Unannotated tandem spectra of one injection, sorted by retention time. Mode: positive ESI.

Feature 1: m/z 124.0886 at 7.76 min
123.050 [213] / 124.034 [186] / 124.086 [1000]

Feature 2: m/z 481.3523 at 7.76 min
109.094 [150] / 137.114 [142] / 143.095 [134] / 145.101 [153] / 153.160 [137] / 166.132 [128] / 171.087 [183] / 181.143 [137] /
183.081 [183] / 189.109 [139] / 189.125 [158] / 203.197 [199] / 275.099 [150] / 290.895 [142] / 306.253 [137] / 351.207 [156] /
415.245 [153] / 443.359 [180] / 477.384 [137] / 479.328 [219] / 479.384 [134] / 481.351 [1000]

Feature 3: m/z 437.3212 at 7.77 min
121.107 [56] / 133.054 [58] / 143.072 [58] / 147.091 [67] / 169.040 [58] / 171.121 [69] / 207.150 [69] / 239.241 [72] /
249.166 [60] / 251.123 [66] / 295.249 [66] / 301.201 [56] / 311.272 [123] / 322.046 [70] / 331.180 [64] / 389.354 [67] /
399.331 [80] / 402.332 [77] / 421.341 [58] / 435.320 [74] / 435.353 [94] / 437.318 [1000]

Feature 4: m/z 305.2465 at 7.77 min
304.277 [67] / 304.661 [57] / 305.152 [108] / 305.243 [1000]

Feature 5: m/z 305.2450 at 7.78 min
269.239 [104] / 305.242 [1000]

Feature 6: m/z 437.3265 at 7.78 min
107.088 [155] / 121.100 [121] / 131.074 [160] / 137.090 [182] / 149.135 [134] / 153.118 [121] / 171.121 [148] / 201.166 [131] /
215.146 [182] / 215.175 [238] / 239.174 [192] / 262.267 [170] / 308.058 [129] / 310.210 [138] / 311.239 [231] / 311.279 [762] /
312.283 [148] / 417.309 [167] / 417.338 [206] / 435.245 [221] / 435.299 [187] / 437.321 [1000]

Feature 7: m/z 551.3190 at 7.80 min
101.065 [56] / 179.143 [40] / 191.104 [36] / 199.084 [40] / 249.144 [51] / 325.191 [45] / 338.107 [36] / 340.109 [33] /
421.188 [47] / 449.260 [41] / 451.260 [43] / 463.279 [36] / 477.213 [44] / 483.370 [63] / 490.106 [38] / 495.197 [66] /
507.303 [64] / 537.252 [38] / 549.303 [105] / 549.376 [143] / 549.465 [44] / 551.324 [1000]

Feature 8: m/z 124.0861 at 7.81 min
115.966 [42] / 124.088 [1000]

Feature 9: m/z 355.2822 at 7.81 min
93.062 [117] / 95.020 [180] / 129.089 [159] / 135.081 [119] / 157.122 [68] / 158.118 [127] / 161.094 [85] / 167.145 [91] /
182.160 [81] / 196.981 [115] / 222.049 [123] / 301.220 [104] / 309.311 [89] / 318.325 [81] / 319.302 [100] / 321.221 [72] /
331.294 [144] / 332.308 [102] / 338.241 [91] / 353.261 [140] / 353.303 [102] / 355.280 [1000]

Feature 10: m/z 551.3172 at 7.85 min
163.108 [203] / 197.120 [287] / 246.235 [248] / 311.260 [332] / 314.325 [173] / 321.167 [252] / 323.189 [228] / 324.188 [362] /
337.122 [258] / 338.105 [312] / 339.116 [302] / 367.199 [248] / 449.232 [218] / 449.258 [391] / 450.174 [292] / 451.199 [213] /
493.282 [252] / 495.244 [451] / 512.307 [243] / 513.419 [233] / 549.329 [604] / 549.372 [1000]

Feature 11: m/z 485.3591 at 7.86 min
133.076 [445] / 155.063 [242] / 171.060 [321] / 185.128 [258] / 232.106 [258] / 235.056 [500] / 304.076 [274] / 332.180 [149] /
333.185 [391] / 377.290 [234] / 386.328 [258] / 401.067 [274] / 426.373 [321] / 431.351 [500] / 433.456 [297] / 438.319 [469] /
445.297 [274] / 449.411 [289] / 465.384 [719] / 481.162 [219] / 482.384 [360] / 483.359 [1000]

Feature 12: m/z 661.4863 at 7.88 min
165.129 [514] / 171.097 [393] / 180.984 [710] / 210.997 [402] / 233.071 [458] / 233.187 [430] / 250.191 [477] / 261.105 [505] /
281.154 [402] / 317.159 [458] / 323.148 [514] / 365.133 [542] / 381.247 [430] / 405.238 [477] / 420.332 [514] / 466.348 [449] /
489.397 [430] / 505.339 [402] / 594.300 [383] / 642.489 [421] / 659.440 [1000] / 659.489 [916]

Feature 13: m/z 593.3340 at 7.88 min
89.061 [74] / 111.078 [66] / 117.090 [94] / 233.087 [94] / 251.129 [72] / 275.274 [96] / 277.112 [66] / 277.209 [81] /
281.138 [67] / 291.147 [69] / 297.240 [76] / 298.250 [88] / 309.134 [79] / 411.331 [87] / 411.352 [105] / 463.203 [110] /
537.266 [167] / 538.275 [69] / 575.480 [70] / 591.343 [199] / 591.426 [127] / 593.326 [1000]

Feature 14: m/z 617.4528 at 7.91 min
95.045 [95] / 167.095 [99] / 179.066 [87] / 241.847 [77] / 245.139 [107] / 305.135 [99] / 317.171 [129] / 318.180 [145] /
337.178 [127] / 353.231 [83] / 380.139 [92] / 393.356 [89] / 415.325 [100] / 429.343 [78] / 537.315 [80] / 568.379 [83] /
597.416 [102] / 614.364 [83] / 614.485 [187] / 615.383 [102] / 615.423 [109] / 617.453 [1000]

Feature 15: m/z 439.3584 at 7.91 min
107.087 [210] / 111.062 [192] / 122.100 [206] / 125.092 [234] / 131.074 [210] / 169.107 [223] / 201.161 [196] / 204.166 [206] /
217.184 [196] / 219.215 [258] / 233.144 [234] / 233.164 [364] / 235.171 [1000] / 279.239 [230] / 299.256 [216] / 363.310 [251] /
402.266 [213] / 421.285 [213] / 421.334 [461] / 422.320 [227] / 422.346 [213] / 437.338 [313]

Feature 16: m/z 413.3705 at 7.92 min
107.084 [71] / 121.031 [60] / 149.111 [78] / 178.130 [69] / 179.148 [77] / 213.160 [94] / 217.160 [76] / 250.136 [105] /
257.175 [64] / 259.189 [71] / 265.182 [77] / 271.221 [78] / 311.275 [62] / 392.896 [66] / 393.334 [76] / 394.353 [98] /
395.361 [302] / 396.363 [104] / 411.215 [65] / 411.293 [135] / 411.321 [100] / 413.375 [1000]

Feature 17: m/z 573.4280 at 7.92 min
110.110 [27] / 149.046 [46] / 164.119 [27] / 173.108 [31] / 214.062 [35] / 229.145 [29] / 242.123 [29] / 251.139 [34] /
261.100 [63] / 287.202 [35] / 315.167 [33] / 317.143 [37] / 321.222 [27] / 365.136 [181] / 366.100 [35] / 395.349 [40] /
456.320 [41] / 553.436 [31] / 554.316 [28] / 571.308 [65] / 571.409 [58] / 573.434 [1000]

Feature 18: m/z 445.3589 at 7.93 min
82.077 [89] / 101.070 [89] / 106.046 [113] / 135.114 [124] / 185.125 [123] / 191.174 [98] / 203.183 [91] / 211.154 [94] /
217.196 [94] / 221.185 [95] / 233.085 [132] / 269.182 [132] / 289.206 [123] / 399.360 [140] / 425.312 [119] / 425.360 [150] /
426.344 [83] / 427.331 [149] / 427.360 [280] / 428.349 [165] / 443.335 [317] / 445.362 [1000]

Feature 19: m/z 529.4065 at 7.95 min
95.086 [23] / 157.023 [23] / 167.013 [22] / 173.093 [25] / 175.145 [29] / 187.144 [24] / 201.156 [24] / 229.141 [49] /
231.134 [24] / 233.171 [40] / 245.136 [22] / 270.065 [28] / 273.167 [27] / 329.261 [24] / 381.302 [24] / 407.319 [34] /
467.320 [22] / 469.306 [24] / 491.315 [25] / 510.429 [23] / 527.393 [22] / 529.404 [1000]

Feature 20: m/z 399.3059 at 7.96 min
81.069 [113] / 177.128 [122] / 191.139 [22] / 216.775 [50] / 231.175 [48] / 237.152 [69] / 239.188 [85] / 243.090 [102] /
247.219 [85] / 256.785 [33] / 261.114 [59] / 271.211 [61] / 323.276 [59] / 380.335 [85] / 381.299 [85] / 383.315 [83] /
383.336 [122] / 397.315 [104] / 399.300 [1000]

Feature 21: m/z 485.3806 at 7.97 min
99.012 [22] / 132.094 [21] / 141.118 [23] / 157.106 [21] / 157.162 [17] / 167.119 [14] / 208.129 [11] / 221.124 [16] /
227.115 [15] / 289.160 [12] / 302.248 [17] / 373.118 [21] / 442.340 [16] / 443.288 [16] / 465.401 [14] / 466.368 [12] /
466.392 [20] / 467.371 [19] / 468.383 [13] / 482.315 [38] / 483.332 [35] / 485.379 [1000]

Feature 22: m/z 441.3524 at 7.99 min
91.049 [19] / 112.078 [19] / 157.092 [23] / 158.085 [19] / 164.070 [25] / 191.182 [26] / 220.006 [21] / 220.111 [24] /
233.065 [29] / 233.118 [19] / 242.209 [47] / 283.186 [21] / 313.245 [20] / 315.105 [20] / 400.285 [21] / 403.192 [25] /
424.271 [19] / 425.272 [29] / 425.346 [53] / 426.343 [43] / 439.368 [35] / 441.350 [1000]

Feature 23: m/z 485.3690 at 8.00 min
147.108 [267] / 179.004 [217] / 199.126 [231] / 209.122 [186] / 233.116 [217] / 243.147 [253] / 291.301 [290] / 315.058 [145] /
323.205 [208] / 350.260 [235] / 353.241 [154] / 363.280 [222] / 423.322 [204] / 443.258 [222] / 443.297 [222] / 445.385 [149] /
456.330 [222] / 465.347 [163] / 469.392 [231] / 482.290 [167] / 483.367 [1000] / 485.369 [964]

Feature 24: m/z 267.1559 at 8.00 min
244.968 [99] / 251.173 [118] / 265.121 [99] / 267.155 [1000]

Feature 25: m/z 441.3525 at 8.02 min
97.066 [250] / 105.074 [120] / 119.089 [158] / 135.112 [162] / 162.067 [103] / 193.150 [98] / 219.180 [139] / 245.197 [96] /
249.184 [109] / 275.190 [143] / 283.246 [190] / 312.291 [115] / 321.325 [103] / 329.208 [130] / 383.329 [115] / 406.313 [154] /
424.416 [126] / 425.263 [150] / 425.335 [303] / 439.320 [105] / 439.378 [117] / 441.356 [1000]

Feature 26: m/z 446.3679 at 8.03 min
81.072 [714] / 93.059 [740] / 109.100 [883] / 111.027 [883] / 125.062 [727] / 133.080 [740] / 165.158 [754] / 186.137 [688] /
211.147 [831] / 227.136 [1000] / 311.245 [792] / 314.282 [896] / 333.286 [883] / 342.287 [740] / 349.233 [688] / 392.342 [844] /
410.352 [688] / 427.361 [688] / 428.367 [935] / 429.341 [857] / 443.278 [688] / 444.355 [883]

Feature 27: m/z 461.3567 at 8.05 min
93.074 [87] / 113.063 [74] / 139.067 [91] / 153.092 [88] / 186.082 [69] / 197.114 [72] / 207.137 [78] / 221.161 [88] /
247.256 [72] / 272.220 [83] / 303.242 [66] / 329.237 [79] / 343.248 [66] / 397.306 [86] / 399.358 [164] / 425.340 [82] /
427.329 [250] / 427.358 [155] / 428.362 [139] / 444.373 [93] / 445.371 [172] / 459.316 [1000]

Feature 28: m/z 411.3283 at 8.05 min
100.063 [480] / 147.118 [400] / 158.099 [368] / 162.136 [552] / 171.038 [384] / 174.129 [528] / 220.215 [384] / 240.188 [280] /
253.183 [296] / 267.216 [296] / 271.197 [296] / 273.189 [472] / 275.234 [344] / 287.239 [536] / 296.249 [360] / 383.346 [272] /
393.327 [800] / 393.346 [1000] / 394.324 [360] / 409.304 [384] / 409.360 [288] / 409.394 [368]

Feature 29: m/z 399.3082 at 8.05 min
101.055 [85] / 121.097 [147] / 135.109 [138] / 163.079 [98] / 173.094 [87] / 227.184 [169] / 243.988 [107] / 248.177 [91] /
255.178 [129] / 267.192 [98] / 295.238 [172] / 301.310 [80] / 380.366 [145] / 381.273 [247] / 383.293 [76] / 383.343 [82] /
384.307 [122] / 384.343 [89] / 397.247 [218] / 397.327 [105] / 397.450 [145] / 399.307 [1000]

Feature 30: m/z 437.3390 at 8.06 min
189.109 [21] / 189.168 [17] / 203.175 [17] / 213.134 [21] / 217.165 [19] / 225.157 [23] / 227.143 [26] / 259.148 [17] /
263.179 [22] / 285.210 [30] / 299.210 [19] / 353.324 [25] / 365.336 [18] / 368.287 [19] / 419.288 [24] / 419.331 [29] /
421.368 [20] / 422.300 [25] / 422.357 [21] / 435.278 [26] / 435.315 [25] / 437.339 [1000]

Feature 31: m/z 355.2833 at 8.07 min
75.011 [575] / 99.050 [946] / 143.108 [589] / 173.131 [630] / 177.166 [726] / 185.149 [918] / 198.025 [617] / 295.276 [206] /
297.266 [973] / 299.264 [466] / 309.313 [685] / 313.286 [836] / 314.285 [535] / 318.313 [658] / 331.305 [1000] / 332.302 [466] /
333.307 [740]

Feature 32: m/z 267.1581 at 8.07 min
173.031 [517] / 173.131 [550] / 200.848 [348] / 227.141 [360] / 227.219 [382] / 246.976 [393] / 249.143 [607] / 265.139 [1000]

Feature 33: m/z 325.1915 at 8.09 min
188.123 [357] / 267.268 [833] / 323.285 [1000]

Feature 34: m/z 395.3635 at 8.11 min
91.054 [99] / 123.108 [108] / 134.103 [82] / 145.104 [71] / 147.120 [92] / 158.104 [92] / 159.073 [82] / 159.114 [240] /
161.122 [76] / 162.137 [82] / 171.104 [79] / 173.121 [74] / 180.162 [77] / 199.155 [73] / 201.130 [99] / 223.144 [98] /
247.239 [99] / 262.265 [77] / 275.249 [76] / 357.348 [71] / 393.343 [128] / 395.364 [1000]

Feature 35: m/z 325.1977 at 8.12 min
209.097 [359] / 229.159 [282] / 233.237 [408] / 267.242 [524] / 322.937 [165] / 323.113 [447] / 323.151 [1000] / 323.222 [398] /
323.301 [660]

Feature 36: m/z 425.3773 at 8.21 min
97.069 [230] / 111.066 [207] / 125.060 [454] / 143.071 [543] / 163.146 [215] / 189.164 [295] / 191.170 [245] / 207.137 [233] /
207.182 [230] / 217.156 [218] / 217.188 [230] / 245.226 [345] / 257.228 [215] / 267.270 [313] / 270.196 [212] / 271.232 [336] /
297.266 [262] / 311.130 [357] / 407.363 [416] / 408.369 [295] / 423.231 [203] / 425.371 [1000]

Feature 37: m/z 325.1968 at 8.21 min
117.092 [185] / 123.116 [167] / 145.123 [153] / 155.170 [84] / 187.109 [129] / 214.092 [188] / 228.145 [49] / 247.247 [181] /
267.254 [112] / 284.250 [101] / 285.279 [132] / 286.258 [91] / 309.221 [63] / 325.196 [1000]

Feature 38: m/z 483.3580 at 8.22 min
119.076 [189] / 155.150 [94] / 182.081 [161] / 191.125 [110] / 200.203 [205] / 249.254 [98] / 268.256 [205] / 283.255 [154] /
299.156 [169] / 301.296 [173] / 303.306 [280] / 307.187 [150] / 355.300 [106] / 415.955 [165] / 441.233 [154] / 441.338 [441] /
456.312 [264] / 467.379 [150] / 481.325 [146] / 481.359 [527] / 481.397 [291] / 483.363 [1000]

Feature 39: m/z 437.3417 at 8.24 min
125.134 [514] / 127.075 [638] / 137.131 [667] / 145.108 [609] / 149.105 [495] / 189.141 [524] / 202.170 [524] / 203.140 [486] /
217.150 [505] / 221.115 [438] / 222.147 [533] / 233.148 [1000] / 235.177 [505] / 238.186 [467] / 245.224 [524] / 257.219 [467] /
269.221 [762] / 285.221 [524] / 299.200 [467] / 299.284 [457] / 399.352 [600] / 435.324 [638]

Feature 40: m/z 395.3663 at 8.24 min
89.059 [133] / 91.048 [191] / 95.060 [180] / 95.085 [186] / 97.102 [119] / 99.121 [205] / 111.098 [108] / 133.091 [152] /
135.125 [116] / 175.124 [163] / 177.155 [141] / 215.179 [133] / 243.213 [208] / 284.339 [144] / 289.339 [125] / 316.317 [108] /
327.036 [100] / 330.324 [100] / 333.328 [127] / 337.124 [127] / 353.336 [102] / 395.362 [1000]

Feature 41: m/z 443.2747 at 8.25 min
108.069 [75] / 109.060 [60] / 113.130 [67] / 127.066 [63] / 151.142 [59] / 173.132 [69] / 189.159 [77] / 203.137 [75] /
209.170 [67] / 270.220 [62] / 288.145 [67] / 303.278 [63] / 314.275 [74] / 315.072 [62] / 333.072 [73] / 367.319 [60] /
423.487 [72] / 425.357 [60] / 426.382 [63] / 441.343 [108] / 441.370 [147] / 443.280 [1000]

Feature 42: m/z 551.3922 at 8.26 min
99.121 [156] / 151.027 [113] / 179.106 [136] / 201.107 [95] / 208.109 [100] / 237.139 [79] / 279.154 [75] / 293.165 [118] /
297.150 [116] / 305.208 [98] / 306.141 [98] / 307.193 [111] / 336.235 [91] / 350.190 [79] / 389.288 [86] / 407.971 [73] /
443.340 [107] / 531.439 [234] / 549.357 [268] / 549.402 [229] / 549.479 [122] / 551.390 [1000]

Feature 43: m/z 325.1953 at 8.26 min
95.079 [197] / 127.040 [194] / 145.022 [122] / 147.058 [125] / 163.061 [220] / 171.122 [237] / 191.136 [188] / 199.161 [174] /
256.228 [158] / 269.144 [89] / 323.019 [49] / 323.274 [109] / 325.200 [1000]

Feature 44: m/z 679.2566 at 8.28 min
189.116 [52] / 197.153 [35] / 233.072 [44] / 237.005 [53] / 293.221 [37] / 309.220 [36] / 336.904 [43] / 337.109 [320] /
338.110 [40] / 340.010 [44] / 365.139 [1000] / 366.136 [200] / 367.106 [45] / 367.155 [100] / 395.234 [39] / 423.225 [46] /
464.225 [47] / 621.344 [39] / 647.520 [51] / 664.622 [46] / 676.454 [54] / 677.519 [45]

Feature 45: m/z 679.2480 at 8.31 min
105.057 [62] / 185.131 [80] / 203.106 [51] / 233.181 [50] / 335.993 [54] / 337.100 [527] / 338.072 [96] / 339.071 [74] /
365.050 [58] / 365.134 [1000] / 365.225 [54] / 366.129 [317] / 367.135 [93] / 367.169 [57] / 400.185 [51] / 407.345 [53] /
419.210 [52] / 435.304 [56] / 611.194 [52] / 660.458 [51] / 677.409 [92] / 677.484 [86]

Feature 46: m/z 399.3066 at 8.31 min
133.097 [159] / 135.117 [126] / 147.122 [131] / 149.104 [126] / 161.130 [255] / 163.038 [166] / 175.151 [166] / 177.165 [126] /
201.172 [122] / 203.129 [140] / 219.155 [135] / 243.211 [129] / 268.287 [117] / 296.262 [159] / 316.249 [164] / 381.376 [152] /
397.297 [124] / 397.327 [133] / 397.357 [129] / 397.387 [278] / 397.415 [126] / 399.305 [1000]

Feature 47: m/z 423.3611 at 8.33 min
95.084 [196] / 119.087 [92] / 123.116 [76] / 135.114 [84] / 161.131 [93] / 165.131 [129] / 191.173 [105] / 203.180 [232] /
205.158 [81] / 205.194 [215] / 213.167 [77] / 217.192 [141] / 219.167 [157] / 231.171 [71] / 231.184 [79] / 241.204 [108] /
245.232 [75] / 259.201 [82] / 271.197 [74] / 311.276 [80] / 421.361 [88] / 423.357 [1000]

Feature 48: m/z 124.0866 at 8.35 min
123.073 [92] / 123.093 [146] / 124.087 [1000]

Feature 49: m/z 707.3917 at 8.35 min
81.071 [119] / 87.036 [115] / 101.096 [157] / 134.091 [112] / 166.130 [143] / 173.120 [124] / 175.138 [287] / 233.171 [248] /
234.150 [119] / 235.195 [124] / 337.104 [152] / 349.256 [166] / 365.134 [1000] / 366.099 [121] / 366.136 [163] / 471.221 [107] /
505.251 [126] / 595.289 [100] / 705.375 [135] / 705.441 [152] / 705.510 [154] / 707.388 [437]

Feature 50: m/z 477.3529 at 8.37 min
97.028 [57] / 139.041 [36] / 181.049 [82] / 181.124 [68] / 189.089 [75] / 197.128 [32] / 221.113 [30] / 311.189 [30] /
337.097 [44] / 391.307 [61] / 419.232 [51] / 432.390 [37] / 438.353 [26] / 458.385 [26] / 475.200 [19] / 475.302 [37] /
475.370 [38] / 477.352 [1000]

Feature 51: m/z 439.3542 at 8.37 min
91.057 [208] / 163.147 [279] / 166.128 [197] / 175.155 [212] / 191.137 [197] / 201.165 [204] / 229.171 [212] / 233.140 [230] /
240.086 [204] / 249.157 [208] / 261.187 [230] / 270.236 [190] / 273.148 [227] / 285.221 [190] / 309.249 [201] / 342.236 [234] /
405.359 [257] / 421.339 [323] / 422.366 [294] / 437.216 [216] / 437.324 [175] / 439.349 [1000]

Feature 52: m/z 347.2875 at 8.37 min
105.029 [636] / 109.100 [812] / 160.053 [341] / 163.079 [1000] / 164.082 [730] / 180.977 [494] / 293.225 [424] / 331.165 [659] /
345.267 [506]

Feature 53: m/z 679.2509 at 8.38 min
144.084 [68] / 151.075 [39] / 191.077 [41] / 239.147 [39] / 245.127 [41] / 282.281 [48] / 337.020 [76] / 337.048 [97] /
337.104 [276] / 338.114 [125] / 339.088 [38] / 359.175 [39] / 365.134 [1000] / 366.127 [154] / 367.142 [53] / 371.249 [39] /
380.260 [40] / 391.204 [39] / 423.324 [54] / 676.529 [41] / 677.412 [81] / 677.483 [72]

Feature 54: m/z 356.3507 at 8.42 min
83.082 [205] / 93.074 [154] / 97.100 [270] / 107.086 [259] / 111.086 [216] / 135.110 [220] / 167.174 [189] / 181.196 [174] /
191.174 [212] / 198.144 [320] / 233.232 [205] / 254.240 [216] / 269.252 [232] / 296.271 [154] / 298.344 [143] / 305.280 [216] /
321.269 [154] / 321.307 [197] / 328.335 [193] / 338.268 [251] / 338.338 [1000] / 354.324 [286]

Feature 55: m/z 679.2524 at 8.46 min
99.048 [31] / 105.069 [33] / 179.883 [30] / 217.199 [27] / 233.080 [29] / 315.193 [25] / 337.101 [485] / 338.101 [95] /
339.095 [37] / 365.134 [1000] / 366.076 [63] / 366.129 [146] / 367.143 [30] / 382.189 [25] / 407.375 [34] / 411.369 [32] /
467.286 [28] / 664.589 [29] / 675.436 [28] / 677.429 [59] / 677.460 [52] / 677.576 [32]

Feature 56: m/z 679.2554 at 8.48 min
133.082 [49] / 158.115 [45] / 189.117 [53] / 195.140 [56] / 243.103 [60] / 280.231 [44] / 337.039 [64] / 337.102 [793] /
338.113 [180] / 361.212 [55] / 365.050 [44] / 365.097 [232] / 365.137 [1000] / 366.096 [52] / 366.138 [321] / 367.116 [44] /
406.157 [49] / 507.329 [48] / 664.617 [51] / 677.436 [50] / 677.476 [69] / 677.516 [49]

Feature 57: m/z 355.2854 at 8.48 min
97.087 [1000] / 180.145 [678] / 230.142 [593] / 235.198 [678] / 242.176 [966] / 291.270 [373] / 296.233 [780] / 307.291 [780] /
311.121 [899] / 320.319 [475] / 321.325 [797] / 338.343 [441] / 349.859 [627] / 353.050 [390] / 353.241 [712]

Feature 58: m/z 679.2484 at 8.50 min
81.065 [30] / 164.086 [30] / 237.137 [28] / 258.323 [26] / 263.249 [28] / 280.235 [28] / 332.182 [28] / 337.102 [394] /
338.097 [70] / 365.033 [32] / 365.137 [1000] / 366.139 [201] / 367.035 [29] / 384.383 [33] / 395.361 [26] / 411.368 [38] /
421.342 [29] / 473.328 [36] / 505.395 [28] / 569.423 [26] / 677.434 [46] / 677.472 [40]

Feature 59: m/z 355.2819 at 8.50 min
106.131 [76] / 137.100 [62] / 353.279 [68] / 355.285 [1000]

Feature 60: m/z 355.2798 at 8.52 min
95.076 [82] / 141.126 [128] / 173.106 [138] / 201.120 [120] / 245.051 [97] / 254.267 [31] / 274.204 [95] / 281.250 [169] /
339.217 [87] / 353.129 [120] / 353.285 [113] / 355.280 [1000]

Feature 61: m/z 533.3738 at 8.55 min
132.054 [123] / 185.155 [78] / 277.172 [91] / 293.131 [74] / 299.292 [119] / 323.293 [34] / 361.136 [93] / 395.319 [23] /
407.317 [51] / 411.362 [89] / 432.301 [110] / 468.766 [66] / 496.330 [70] / 497.370 [81] / 530.956 [36] / 531.331 [70] /
531.368 [191] / 531.389 [216] / 533.379 [1000]

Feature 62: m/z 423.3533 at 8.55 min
95.072 [176] / 109.106 [171] / 135.084 [217] / 137.132 [153] / 177.093 [168] / 177.127 [214] / 177.157 [217] / 180.991 [387] /
189.131 [205] / 189.168 [199] / 219.190 [199] / 220.186 [217] / 269.228 [199] / 295.238 [199] / 313.234 [171] / 327.269 [176] /
327.311 [165] / 367.178 [500] / 405.405 [159] / 421.290 [286] / 421.342 [173] / 423.353 [1000]

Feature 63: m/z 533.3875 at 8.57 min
115.117 [34] / 118.926 [32] / 135.114 [32] / 143.096 [54] / 151.079 [29] / 234.990 [33] / 258.166 [48] / 288.185 [24] /
303.201 [47] / 339.200 [37] / 360.883 [42] / 381.188 [43] / 411.353 [42] / 440.293 [18] / 487.349 [32] / 493.378 [17] /
507.786 [36] / 517.416 [33] / 531.321 [27] / 531.388 [156] / 531.643 [34] / 533.381 [1000]

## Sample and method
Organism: Homo sapiens
Instrument: maXis
Study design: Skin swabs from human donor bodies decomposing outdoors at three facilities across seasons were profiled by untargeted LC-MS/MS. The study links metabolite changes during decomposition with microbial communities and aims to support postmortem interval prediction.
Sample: material: skin swab; extract: 80% methanol; treatment: decomposition of donor body outdoors; method: reverse phase C18, positive ESI, maXis II; clinical group: deceased
Study: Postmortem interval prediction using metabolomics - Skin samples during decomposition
